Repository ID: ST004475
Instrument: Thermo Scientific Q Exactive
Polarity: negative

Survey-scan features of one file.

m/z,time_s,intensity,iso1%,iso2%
391.021,967,7.2e4,-,-
165.078,967,6.2e4,-,-
97.041,967,6.0e4,-,-
111.057,967,5.7e4,-,-
147.067,967,5.5e4,-,-
112.051,967,5.1e4,-,-
124.052,967,1.6e5,-,-
269.212,967,1.1e5,-,-
297.243,967,7.2e4,-,-
271.228,967,6.0e4,-,-
165.067,967,4.9e4,-,-
107.036,967,4.0e4,-,-
153.067,967,3.6e4,-,-
306.077,970,3.4e4,-,-
295.997,970,3.2e4,-,-
157.006,970,1.0e5,-,-
137.987,972,3.3e4,-,-
111.020,972,3.4e5,-,-
179.038,972,3.3e5,-,-
135.045,972,1.1e5,-,-
116.035,972,1.1e5,-,-
92.034,972,1.0e5,-,-
105.017,972,8.0e4,-,-
130.051,972,6.4e4,-,-
137.061,972,6.4e4,-,-
193.108,972,5.3e4,-,-
173.118,972,4.7e4,-,-
118.051,972,3.8e4,-,-
77.015,972,3.8e4,-,-
271.228,973,6.5e4,-,-
390.294,975,6.4e4,-,-
194.819,976,4.3e4,-,-
194.994,977,4.2e4,-,-
152.986,977,3.7e4,-,-
165.041,977,3.1e4,-,-
92.034,980,5.1e4,-,-
98.956,981,4.1e4,-,-
95.010,981,7.3e4,-,-
194.992,981,5.6e4,-,-
213.964,982,8.6e4,-,-
194.818,983,5.2e4,-,-
338.887,983,3.2e4,-,-
124.052,986,1.6e5,-,-
130.061,986,1.4e5,-,-
135.051,986,1.2e5,-,-
269.212,986,8.0e4,-,-
99.047,986,5.7e4,-,-
131.091,986,5.6e4,-,-
76.970,989,2.9e5,-,-
95.011,990,7.5e4,-,-
194.819,990,4.5e4,-,-
94.951,991,7.4e4,-,-
97.000,993,7.8e4,-,-
121.073,995,3.6e4,-,-
120.035,998,2.8e5,-,-
124.052,998,1.5e5,-,-
92.034,998,9.9e4,-,-
77.015,998,6.2e4,-,-
118.051,998,4.6e4,-,-
197.012,998,3.6e4,-,-
194.994,998,3.3e4,-,-
141.071,1000,1.0e5,-,-
155.064,1000,8.2e4,-,-
92.034,1005,8.8e4,-,-
138.971,1007,9.9e4,-,-
127.948,1010,6.3e4,-,-
124.052,1012,1.4e5,-,-
140.964,1013,1.0e5,-,-
96.939,1013,7.1e4,-,-
154.940,1014,9.1e4,-,-
179.038,1014,3.1e5,-,-
94.030,1014,2.8e5,-,-
124.052,1014,2.3e5,-,-
130.061,1014,2.1e5,-,-
123.056,1014,2.0e5,-,-
135.045,1014,1.8e5,-,-
269.212,1014,1.5e5,-,-
108.046,1014,1.3e5,-,-
99.047,1014,1.1e5,-,-
137.061,1014,1.0e5,-,-
125.036,1014,8.5e4,-,-
144.045,1014,8.4e4,-,-
213.150,1014,8.2e4,-,-
297.243,1014,8.1e4,-,-
118.030,1014,7.5e4,-,-
271.228,1014,6.7e4,-,-
165.067,1014,5.7e4,-,-
165.078,1014,4.8e4,-,-
303.233,1014,4.5e4,-,-
111.056,1014,4.2e4,-,-
105.046,1014,3.8e4,-,-
107.036,1014,3.6e4,-,-
257.139,1014,3.4e4,-,-
141.071,1016,8.9e4,-,-
155.064,1016,7.3e4,-,-
95.011,1016,7.3e4,-,-
97.001,1016,6.0e4,-,-
194.994,1016,4.3e4,-,-
94.951,1016,7.9e4,-,-
348.912,1016,4.5e4,-,-
270.935,1017,3.9e4,-,-
120.035,1019,3.2e5,-,-
124.052,1019,1.4e5,-,-
116.035,1019,1.2e5,-,-
92.034,1019,1.1e5,-,-
130.051,1019,6.8e4,-,-
77.015,1019,6.4e4,-,-
144.067,1019,5.1e4,-,-
197.012,1019,3.9e4,-,-
116.973,1019,3.2e4,-,-
140.964,1020,1.0e5,-,-
96.939,1020,6.8e4,-,-
194.820,1020,4.6e4,-,-
154.940,1020,8.7e4,-,-
253.924,1020,4.1e4,-,-
76.970,1022,2.9e5,-,-
254.921,1023,3.3e4,-,-
262.953,1025,3.3e4,-,-
124.052,1027,2.3e5,-,-
269.212,1027,2.0e5,-,-
130.061,1027,1.9e5,-,-
135.045,1027,1.6e5,-,-
271.228,1027,1.6e5,-,-
297.243,1027,1.3e5,-,-
213.150,1027,1.2e5,-,-
137.061,1027,1.0e5,-,-
145.087,1027,8.8e4,-,-
99.047,1027,8.8e4,-,-
224.166,1027,8.3e4,-,-
159.103,1027,7.8e4,-,-
173.118,1027,7.5e4,-,-
158.082,1027,6.1e4,-,-
124.040,1027,6.0e4,-,-
164.072,1027,6.0e4,-,-
144.067,1027,5.9e4,-,-
109.030,1027,5.5e4,-,-
125.055,1027,4.8e4,-,-
139.020,1027,4.3e4,-,-
132.057,1027,4.2e4,-,-
107.036,1027,4.2e4,-,-
137.072,1027,3.9e4,-,-
166.014,1027,3.9e4,-,-
191.113,1027,3.9e4,-,-
391.021,1027,3.7e4,-,-
95.976,1029,2.0e5,-,-
92.034,1033,1.1e5,-,-
151.061,1033,6.7e4,-,-
137.061,1033,6.3e4,-,-
77.015,1033,4.6e4,-,-
111.020,1036,3.3e5,-,-
135.051,1036,1.3e5,-,-
125.036,1036,4.6e4,-,-
165.078,1036,3.9e4,-,-
127.051,1036,3.2e4,-,-
94.951,1038,8.7e4,-,-
96.939,1038,6.0e4,-,-
194.994,1038,3.5e4,-,-
135.045,1039,1.0e5,-,-
271.228,1040,5.4e4,-,-
194.819,1041,3.8e4,-,-
141.070,1042,1.1e5,-,-
95.010,1042,8.6e4,-,-
94.951,1045,7.7e4,-,-
274.880,1045,3.5e4,-,-
111.020,1046,3.8e5,-,-
120.035,1046,3.4e5,-,-
124.052,1046,1.6e5,-,-
92.034,1046,1.0e5,-,-
100.004,1046,6.2e4,-,-
77.015,1046,5.8e4,-,-
154.940,1047,8.9e4,-,-
140.963,1048,1.0e5,-,-
94.951,1048,9.2e4,-,-
194.818,1048,5.8e4,-,-
236.953,1050,3.4e5,-,-
273.883,1050,9.9e4,-,-
313.931,1051,3.5e5,17,10
192.911,1051,3.1e5,-,-
196.903,1051,1.5e5,-,-
312.891,1051,7.5e4,-,-
177.903,1051,3.9e4,-,-
270.889,1051,3.2e4,-,-
240.871,1051,3.6e4,-,-
120.035,1052,3.3e5,-,-
98.025,1052,2.0e5,-,-
124.052,1052,1.4e5,-,-
92.034,1052,1.2e5,-,-
116.035,1052,9.7e4,-,-
77.015,1052,7.5e4,-,-
130.051,1052,6.5e4,-,-
350.860,1053,3.2e4,-,-
234.914,1053,3.0e5,-,-
188.905,1053,3.3e4,-,-
76.970,1054,3.6e5,-,-
95.010,1054,8.7e4,-,-
196.904,1055,9.2e4,-,-
194.992,1055,5.9e4,-,-
235.913,1055,3.5e4,-,-
237.950,1056,1.6e5,-,-
330.902,1056,8.4e4,-,-
